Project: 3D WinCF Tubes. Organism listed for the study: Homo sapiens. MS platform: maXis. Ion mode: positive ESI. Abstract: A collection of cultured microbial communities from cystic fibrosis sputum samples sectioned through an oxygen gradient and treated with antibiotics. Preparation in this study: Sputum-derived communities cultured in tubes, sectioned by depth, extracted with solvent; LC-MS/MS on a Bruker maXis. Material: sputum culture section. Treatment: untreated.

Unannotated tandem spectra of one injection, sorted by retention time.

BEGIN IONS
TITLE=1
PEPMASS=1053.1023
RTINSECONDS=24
86.0917 3
130.0814 3
130.1547 2
132.0986 4
133.0960 3
136.0593 49
137.0621 4
138.0864 3
171.0478 2
190.0089 8
245.0500 3
323.3640 4
568.1554 5
892.9645 3
921.6309 2
922.0059 100
923.0126 18
924.0163 6
END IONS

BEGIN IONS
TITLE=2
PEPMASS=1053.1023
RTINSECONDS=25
130.8376 2
132.1011 2
136.0582 28
190.0115 4
629.9766 2
922.0087 100
922.1425 2
923.0142 14
924.0099 5
END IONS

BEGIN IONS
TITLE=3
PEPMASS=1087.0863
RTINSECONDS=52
120.0787 9
138.1683 6
166.0851 18
167.0880 6
169.0961 5
188.0694 6
204.0357 4
218.7754 6
922.0087 100
923.0128 26
942.9549 6
END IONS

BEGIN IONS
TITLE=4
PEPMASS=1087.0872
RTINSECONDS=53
120.0755 3
162.1097 4
166.0857 20
204.0390 8
226.0263 4
306.0634 5
473.4630 4
865.6453 4
921.8049 3
922.0115 100
923.0104 26
924.0052 4
END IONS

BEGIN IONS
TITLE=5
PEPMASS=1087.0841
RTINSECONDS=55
120.0768 7
162.1174 2
166.0841 25
167.0843 4
168.0323 4
188.0694 3
210.0449 5
241.9967 5
593.5425 3
623.8994 3
847.2391 3
922.0094 100
922.1455 3
922.6665 3
922.9084 2
923.0099 24
924.2195 2
943.9768 3
END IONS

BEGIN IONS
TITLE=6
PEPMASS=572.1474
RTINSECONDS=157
86.0568 13
112.0521 18
113.0319 14
126.0616 24
129.0995 16
150.9351 16
152.0543 100
153.0562 20
155.0763 25
187.1085 13
188.0726 16
225.0830 21
254.1449 14
313.1657 15
361.7182 15
384.1879 25
527.9813 15
570.3026 15
END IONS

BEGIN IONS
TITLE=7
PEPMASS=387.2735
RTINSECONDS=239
95.0858 10
99.0430 12
121.0962 14
123.1105 17
167.9937 10
171.0451 10
178.1182 18
178.1605 12
193.1327 10
195.1102 10
197.1146 10
202.1033 15
203.1040 10
205.1300 100
207.1353 18
211.9435 10
216.1294 13
284.1826 10
END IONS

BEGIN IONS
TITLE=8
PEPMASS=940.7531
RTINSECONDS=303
162.0465 72
187.1029 87
201.1342 81
215.1359 88
216.9269 76
259.1281 82
302.1479 70
312.0829 72
331.1350 81
353.2317 69
372.1971 78
427.2642 75
438.0308 81
457.0204 100
511.3869 72
708.7734 90
849.0512 88
851.9498 67
END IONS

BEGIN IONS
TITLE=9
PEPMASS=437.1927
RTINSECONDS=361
89.0589 9
141.0715 9
145.0444 8
175.1119 11
189.0220 8
248.1656 9
251.0392 8
256.9793 8
259.0996 8
259.1732 9
269.7990 9
303.1197 9
304.1222 8
334.2786 10
349.0931 8
375.2098 8
423.1570 8
437.1910 100
END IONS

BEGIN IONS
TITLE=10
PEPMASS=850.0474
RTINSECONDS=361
119.0824 5
134.9971 4
142.9381 4
281.1346 4
307.2138 4
336.9261 4
415.2112 16
416.2204 5
417.2242 5
432.2326 4
437.1919 100
438.1962 26
439.2043 4
542.9252 3
668.4555 4
748.9004 3
807.9968 13
808.9785 3
END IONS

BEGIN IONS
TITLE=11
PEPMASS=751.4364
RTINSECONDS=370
104.1002 11
138.0515 11
161.0182 9
204.0797 9
217.8091 12
235.1144 10
285.1350 10
296.1485 9
305.1859 10
319.1600 9
335.2219 10
337.2107 9
429.8567 9
437.1930 100
438.1970 38
453.1657 11
471.0264 10
485.2307 10
END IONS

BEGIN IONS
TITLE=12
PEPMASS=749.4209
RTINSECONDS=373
109.0976 12
119.0812 11
182.0823 11
184.0689 18
201.7663 11
269.0095 11
280.9448 10
335.2176 26
337.2307 17
358.1467 11
417.2041 11
437.1931 100
438.1955 42
507.9047 12
570.1980 11
605.6099 16
606.5600 14
632.1691 11
END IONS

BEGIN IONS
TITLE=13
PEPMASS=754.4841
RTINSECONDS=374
125.0103 6
172.9483 6
184.0695 5
231.0508 6
248.1124 6
314.1443 5
337.2255 6
360.1471 5
361.2722 6
371.0285 7
375.1179 6
394.2237 6
411.2125 6
430.8095 6
437.1930 100
438.1971 30
439.1964 12
541.2269 6
END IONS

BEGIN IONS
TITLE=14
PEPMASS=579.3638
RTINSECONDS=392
98.9844 11
149.1283 10
175.1195 10
211.2061 20
230.9389 9
264.2638 12
265.2503 10
282.2785 28
284.0585 9
298.2662 10
300.2885 12
300.9707 9
301.1791 100
302.1833 16
323.1580 10
324.9854 9
342.2154 11
477.9847 10
END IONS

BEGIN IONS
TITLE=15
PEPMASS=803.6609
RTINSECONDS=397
104.1002 15
105.0699 10
184.0713 100
185.0772 13
317.1177 13
383.2615 14
475.2228 10
495.2744 13
524.3558 12
525.3349 13
527.9716 10
623.9738 10
639.1551 11
653.0347 10
660.5981 11
661.1314 11
662.6110 16
664.1709 18
END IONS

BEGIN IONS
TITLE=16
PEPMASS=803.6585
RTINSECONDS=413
86.0934 12
104.1104 14
158.0231 12
176.0653 11
184.0712 100
185.0748 26
187.0757 12
319.2915 12
341.2221 10
368.8796 14
395.9147 11
477.3463 10
497.7640 13
504.2690 10
590.5207 10
661.5914 13
661.6071 12
800.2783 11
END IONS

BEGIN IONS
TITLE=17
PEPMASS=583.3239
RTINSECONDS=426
97.0244 14
98.9813 31
109.0249 14
134.9971 13
155.0073 100
183.0115 16
228.1471 13
229.0728 13
239.1488 13
242.2786 41
243.2827 28
274.9660 15
317.0661 24
341.3036 45
421.2646 15
449.0323 13
463.2030 13
483.9792 14
END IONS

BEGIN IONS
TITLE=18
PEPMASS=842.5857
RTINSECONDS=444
104.0292 3
104.1031 17
184.0712 15
339.2874 3
345.9619 3
414.2736 3
479.1243 3
487.2777 21
488.2774 5
504.2968 4
546.3535 100
547.3547 24
547.4144 5
548.3637 5
567.0363 3
694.1064 3
717.1545 3
780.5966 3
END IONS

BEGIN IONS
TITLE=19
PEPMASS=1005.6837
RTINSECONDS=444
104.1050 16
105.1127 3
184.0733 3
286.0858 3
391.2062 3
409.7988 3
482.3292 4
504.3239 3
505.7655 3
506.3480 6
520.8524 3
524.3700 100
524.4480 3
525.3740 29
526.3732 8
546.3512 14
805.4207 3
1002.6159 3
END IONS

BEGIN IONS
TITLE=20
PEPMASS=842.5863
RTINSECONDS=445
86.0900 5
104.1055 13
106.1117 4
133.0847 4
184.0711 19
356.1406 4
475.4200 4
483.3236 4
487.2794 20
488.2788 11
489.2958 3
546.3535 100
547.3580 37
547.4348 4
548.3616 12
661.6186 5
672.4344 4
698.6019 4
END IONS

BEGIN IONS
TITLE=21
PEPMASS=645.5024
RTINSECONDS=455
118.8426 6
125.0791 5
127.0342 6
134.0932 5
270.1647 6
283.1780 5
319.2211 14
323.2569 11
341.2082 7
343.2231 5
344.2789 9
344.7883 7
345.2366 100
346.2384 37
347.2538 23
477.3548 6
579.9554 6
643.4086 7
END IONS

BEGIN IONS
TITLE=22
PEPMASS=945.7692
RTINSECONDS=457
86.1029 5
185.0853 4
290.1888 4
341.2057 18
343.2217 8
345.2371 100
345.3024 4
346.2405 20
347.2455 9
382.2659 4
387.2685 4
393.3005 4
521.1699 4
536.4877 4
641.4792 5
642.4759 5
643.4743 5
806.2387 5
END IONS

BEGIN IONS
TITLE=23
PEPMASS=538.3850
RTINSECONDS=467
80.0501 14
81.0761 20
102.0865 20
104.1044 27
177.1085 18
177.9905 15
184.0728 96
185.0730 29
258.1020 20
264.2733 18
283.2613 60
283.3163 15
340.3230 100
341.3183 27
343.2235 15
367.2241 22
437.3151 15
538.3928 38
END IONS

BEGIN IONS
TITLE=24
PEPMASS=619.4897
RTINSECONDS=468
121.1005 5
133.0841 6
141.1281 7
172.1308 4
184.0725 12
197.0536 5
280.0623 4
297.2371 4
305.2482 5
319.2205 12
321.2384 100
322.2416 36
323.2483 5
328.6508 5
343.2218 5
395.2818 5
400.2414 5
489.3025 5
END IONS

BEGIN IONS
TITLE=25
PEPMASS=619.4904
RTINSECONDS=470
86.0921 9
129.0315 8
131.0673 9
146.0996 9
184.0739 14
187.0919 12
245.0718 9
264.2692 9
269.0418 8
307.0011 8
310.9004 10
319.2318 14
321.2402 100
322.2439 23
335.0384 10
510.2184 8
521.1423 8
577.2679 8
END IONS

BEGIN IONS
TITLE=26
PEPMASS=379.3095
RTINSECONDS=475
124.9945 13
125.9074 7
142.0789 6
176.9233 7
182.0830 21
183.0865 7
184.0698 8
195.0656 12
195.0861 8
206.1150 8
234.0729 7
244.8788 6
248.1340 7
264.0278 6
308.3399 6
321.2434 6
343.2150 14
379.3111 100
END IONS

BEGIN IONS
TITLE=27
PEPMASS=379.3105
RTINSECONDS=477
97.0615 3
133.0845 4
145.0945 3
156.0698 3
162.1172 5
167.0492 3
172.1125 3
182.0812 12
184.1128 4
185.1311 3
195.0919 4
196.0960 4
209.1067 3
223.1305 3
310.2592 4
343.2167 3
344.2185 3
379.3101 100
END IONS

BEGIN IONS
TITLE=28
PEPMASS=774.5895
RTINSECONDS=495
81.0637 5
104.1043 5
138.0562 6
184.0714 100
185.0762 6
264.2693 11
265.2715 17
313.2736 7
339.2866 7
424.2865 5
429.0207 5
459.2609 5
574.5511 15
577.5195 9
592.5564 7
632.5690 6
633.5746 7
770.5864 7
END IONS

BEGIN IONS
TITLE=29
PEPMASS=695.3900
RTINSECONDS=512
95.0819 18
136.0733 14
166.9723 14
172.1205 14
177.1271 15
184.0735 24
210.1040 18
221.1190 16
253.0696 18
311.1565 15
326.2912 14
337.1669 19
339.1725 18
571.2994 16
595.4967 18
597.4921 18
693.3845 17
695.3918 100
END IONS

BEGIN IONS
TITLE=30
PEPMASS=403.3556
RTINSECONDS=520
80.0431 48
87.0222 55
107.0455 43
107.0846 44
121.0961 50
123.0775 38
131.0834 39
135.1127 39
148.0750 45
159.1207 46
163.1416 38
173.0660 44
177.1352 43
182.0813 37
184.0727 100
199.1320 54
205.1974 83
385.3622 54
END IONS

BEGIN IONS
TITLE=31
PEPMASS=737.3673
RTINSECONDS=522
101.0711 18
147.1148 16
162.0466 14
164.0059 25
184.0712 100
263.2342 27
379.2794 39
380.2827 14
420.2956 14
421.2574 22
423.2662 23
563.4983 15
565.5085 15
581.2509 17
597.4863 16
735.4869 16
735.5300 20
735.6594 18
END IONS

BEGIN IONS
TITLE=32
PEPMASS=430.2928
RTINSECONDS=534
82.0601 16
85.0987 15
94.0709 14
101.0661 16
120.0785 24
139.0319 14
139.0717 30
149.0604 14
155.0114 23
166.0797 14
176.0996 16
195.1353 14
219.2108 14
245.1001 22
318.1622 45
413.2992 17
428.2964 14
430.2927 100
END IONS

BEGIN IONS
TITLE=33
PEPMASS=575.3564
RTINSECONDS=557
61.9541 16
120.9628 18
154.1266 20
174.0821 15
197.2319 16
205.0837 20
233.0828 20
233.1587 14
251.0895 54
252.0902 16
280.2688 14
403.2045 14
441.1526 14
463.2321 41
515.3331 16
531.3415 27
573.4199 30
575.3576 100
END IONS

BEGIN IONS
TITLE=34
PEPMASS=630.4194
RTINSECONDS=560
101.0722 17
177.0904 32
187.0764 19
189.0879 20
203.9919 16
211.0949 20
223.0949 21
233.0795 39
247.1305 19
251.0900 72
269.0987 100
270.0966 26
284.1452 31
325.1592 19
396.2648 39
456.2994 21
489.3140 16
628.4417 23
END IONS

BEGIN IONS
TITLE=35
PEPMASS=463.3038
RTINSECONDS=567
98.9825 10
141.0503 11
146.0830 10
180.1054 10
184.0673 9
188.1513 9
219.9915 9
223.9482 10
262.1642 9
274.1527 10
295.1204 8
351.1750 18
403.1861 10
419.2164 9
448.1233 9
460.4522 10
461.3992 11
463.3034 100
END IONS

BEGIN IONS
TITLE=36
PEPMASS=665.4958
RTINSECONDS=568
80.0520 12
89.0552 14
155.1070 15
155.1773 15
177.1167 13
184.0916 12
204.0855 12
264.2770 15
310.2920 14
313.2890 16
314.1620 17
353.2237 25
354.2370 13
409.2563 16
487.2474 13
495.2600 17
663.4356 17
665.4966 100
END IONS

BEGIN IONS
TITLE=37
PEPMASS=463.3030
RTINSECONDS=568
105.0658 7
109.0623 13
121.1028 7
141.0529 12
142.0588 6
152.1144 7
155.0106 10
155.0707 8
190.1250 6
198.1010 8
267.1120 7
351.1770 47
352.1792 20
352.2684 6
353.1915 10
383.3199 6
461.3870 17
463.3027 100
END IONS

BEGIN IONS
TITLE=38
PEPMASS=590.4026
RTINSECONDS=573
93.0671 15
107.0852 14
133.0846 18
184.0708 16
203.0784 15
203.1039 18
247.2363 16
249.1046 29
250.1125 15
278.1926 16
344.2556 16
395.3254 14
478.2712 26
479.2727 31
587.3871 17
587.5549 18
588.5467 31
590.3977 100
END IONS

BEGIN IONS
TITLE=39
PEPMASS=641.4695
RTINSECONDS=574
159.0830 13
207.1369 16
223.0937 11
234.1475 32
256.1330 12
262.1409 36
274.1441 13
280.1553 100
281.1538 26
283.1152 18
284.1261 17
298.1724 10
302.1402 12
320.1468 58
321.1490 14
376.2077 12
584.3929 17
585.3917 11
END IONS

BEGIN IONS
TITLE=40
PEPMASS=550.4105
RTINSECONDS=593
175.1116 32
197.1250 35
202.1188 36
220.1341 34
221.1116 25
225.1227 24
230.1163 35
243.1306 27
248.1268 100
249.1290 28
264.2700 34
266.1371 32
278.1397 23
278.2471 23
309.2492 29
337.2487 48
338.2475 26
356.2710 26
END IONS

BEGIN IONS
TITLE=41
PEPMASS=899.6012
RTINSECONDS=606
184.0789 6
186.0795 6
203.1288 6
219.1722 62
220.1764 7
234.1921 6
261.1615 7
293.2007 5
397.1697 5
640.4232 6
682.4347 8
721.4684 6
735.2557 7
877.4476 7
896.6055 6
897.1056 5
897.5989 8
899.6047 100
END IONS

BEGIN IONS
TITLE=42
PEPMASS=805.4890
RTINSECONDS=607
146.9795 18
184.0711 100
185.0742 13
266.9924 8
283.9914 8
415.1787 27
416.1791 18
471.2380 26
472.2407 10
527.2982 28
528.3064 11
581.2303 7
619.2859 7
621.4792 8
746.4973 6
747.4956 11
802.5707 7
803.6614 16
END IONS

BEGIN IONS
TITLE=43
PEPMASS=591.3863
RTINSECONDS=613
195.0610 15
211.0588 32
213.0751 23
310.3086 16
335.2275 15
418.2274 15
419.2432 14
425.3947 16
479.2647 23
479.3423 14
531.3661 19
532.3652 19
533.3724 19
545.3551 14
546.3550 23
588.5522 32
589.4048 15
591.3868 100
END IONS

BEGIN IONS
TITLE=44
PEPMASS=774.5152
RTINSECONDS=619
146.9781 7
184.0717 100
259.0949 11
277.1051 12
295.1194 15
334.1605 8
335.1705 13
339.2851 10
351.1737 12
605.4004 12
631.5773 8
714.4882 9
757.5558 7
770.5314 12
771.6096 8
772.4930 24
772.5834 12
774.5045 34
END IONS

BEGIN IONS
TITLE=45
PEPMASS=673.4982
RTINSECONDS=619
85.0987 21
150.1205 21
167.0983 21
225.0736 45
294.1266 19
320.2193 22
545.3726 21
554.3982 25
576.4930 20
605.3983 33
606.4124 23
606.4468 21
610.4683 39
611.4803 20
670.4709 26
671.4892 60
671.5766 24
673.4985 100
END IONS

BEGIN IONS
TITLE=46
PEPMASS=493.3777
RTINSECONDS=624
128.1031 11
155.0049 11
181.0726 10
247.1554 10
250.1395 10
253.0429 10
307.2560 10
309.1031 11
365.1643 13
404.1848 12
405.3263 100
406.3307 38
406.4099 11
433.3214 66
434.3225 26
451.3328 43
452.3372 11
493.3802 19
END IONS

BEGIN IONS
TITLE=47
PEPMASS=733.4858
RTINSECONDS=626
104.1046 9
147.1012 9
184.0730 89
186.0727 9
207.0984 10
251.0884 8
277.2093 10
279.0824 19
391.2461 9
490.5120 10
561.3416 14
589.5141 11
590.5246 12
621.3565 16
622.3661 8
673.4613 11
731.4632 8
733.4883 100
END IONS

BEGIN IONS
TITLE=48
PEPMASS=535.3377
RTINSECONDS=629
127.8288 10
135.1128 11
149.1455 12
195.1244 11
223.1429 12
226.8881 12
249.1878 10
256.2684 13
281.2949 14
282.2775 100
282.3328 12
283.2555 11
289.1168 11
299.2990 10
336.3357 10
363.1708 9
453.7971 12
459.3315 10
END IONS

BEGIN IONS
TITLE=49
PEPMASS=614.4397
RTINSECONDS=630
109.0996 3
118.0834 5
165.0903 5
193.0846 5
203.1297 3
211.0944 3
239.0891 4
240.0908 4
310.3405 3
316.1136 3
333.2066 3
340.2909 3
372.1848 5
390.1899 8
502.3130 27
503.3150 8
504.3157 3
614.4396 100
END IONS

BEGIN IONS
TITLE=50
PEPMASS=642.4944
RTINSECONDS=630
85.0218 8
85.0988 8
135.0767 15
153.0524 12
163.0751 14
164.0790 9
181.0480 35
191.0665 18
207.0618 19
209.0798 24
225.0735 10
227.1327 11
235.0630 24
253.0689 100
255.0689 8
259.2042 8
271.0839 14
519.3732 10
END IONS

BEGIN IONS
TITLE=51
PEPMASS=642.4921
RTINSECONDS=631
163.0772 21
181.0506 39
181.0837 15
186.1283 12
191.0682 16
207.0605 44
209.0773 29
210.0840 26
224.2787 12
235.0601 14
253.0704 100
254.0765 14
255.0764 12
271.0825 24
313.2715 18
333.2494 13
389.3766 12
535.3358 19
END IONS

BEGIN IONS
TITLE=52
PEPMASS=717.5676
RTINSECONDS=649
109.0957 16
184.0707 26
222.0842 18
254.2445 15
264.2691 100
265.2719 18
267.0845 26
282.0893 14
282.2795 15
309.3015 19
339.2892 16
518.4923 21
536.4984 29
575.5065 27
576.5047 19
577.5145 19
606.5546 17
698.5508 14
END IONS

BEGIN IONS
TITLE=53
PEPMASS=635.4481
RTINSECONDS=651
101.0701 10
102.1241 10
104.9396 10
148.0187 9
193.1218 10
223.0775 11
337.2711 10
339.3023 12
353.6581 10
372.2588 10
409.1823 12
521.3035 23
521.3655 11
523.3235 29
577.3688 9
597.4360 9
633.4313 100
635.4485 91
END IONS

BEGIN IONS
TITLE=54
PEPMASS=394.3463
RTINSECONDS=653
119.0770 12
123.0776 9
133.0803 13
134.0866 11
169.0882 38
182.0947 9
186.9048 10
224.1240 12
227.1967 9
252.1811 16
277.1398 15
334.1448 12
335.2139 11
336.1390 13
354.3203 15
364.1840 9
392.3771 9
394.3468 100
END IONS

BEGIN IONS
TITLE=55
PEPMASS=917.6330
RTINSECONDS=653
99.0816 13
103.0484 12
131.0327 14
216.9185 14
248.8617 12
277.1663 15
408.1713 14
481.2289 12
567.4727 12
576.5485 12
780.5515 20
912.7788 12
913.7333 14
914.6048 29
914.6983 19
915.6119 27
915.7585 19
917.6332 100
END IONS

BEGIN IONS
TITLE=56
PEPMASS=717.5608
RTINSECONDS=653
93.0692 18
184.0736 45
264.2670 100
265.2702 39
282.2771 17
335.2259 40
372.2208 19
391.2860 21
518.4890 33
519.4857 25
520.5073 17
536.5089 21
575.4957 21
576.5160 21
603.4066 18
606.5459 24
698.5544 21
715.5169 31
END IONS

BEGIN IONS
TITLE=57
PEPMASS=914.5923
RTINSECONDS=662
289.0929 20
303.1164 19
321.1282 28
332.1851 19
351.1107 25
358.1625 18
363.1866 19
378.1942 60
396.2076 19
407.1738 24
481.2446 24
563.3846 19
599.5107 18
745.5483 18
911.6403 20
911.7245 37
912.6360 38
914.5989 100
END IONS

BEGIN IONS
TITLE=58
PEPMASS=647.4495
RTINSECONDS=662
165.0507 6
190.1159 4
193.0485 8
211.0569 27
212.0618 5
229.0681 18
286.1410 4
294.1374 6
423.1978 9
462.2931 4
476.3069 4
518.3857 4
535.3246 22
536.3350 14
587.4334 5
588.4094 5
645.4766 6
647.4492 100
END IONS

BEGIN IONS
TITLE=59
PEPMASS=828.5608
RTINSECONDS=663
184.0684 19
277.1071 15
295.1174 28
296.1151 14
316.1595 8
334.1657 35
335.1693 15
337.1228 8
352.1705 22
355.1326 10
392.1665 13
448.2356 9
449.2562 10
530.3593 9
768.5373 9
769.5169 10
771.5593 11
828.5599 100
END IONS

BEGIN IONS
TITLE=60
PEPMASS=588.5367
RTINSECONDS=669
121.0964 22
124.0831 16
133.0878 19
164.0037 19
241.8374 28
259.1609 19
261.2098 19
313.2681 20
342.9115 18
389.3494 21
411.0076 17
442.3607 17
488.3807 17
516.7150 21
528.3565 17
585.5760 32
586.5552 18
588.5448 100
END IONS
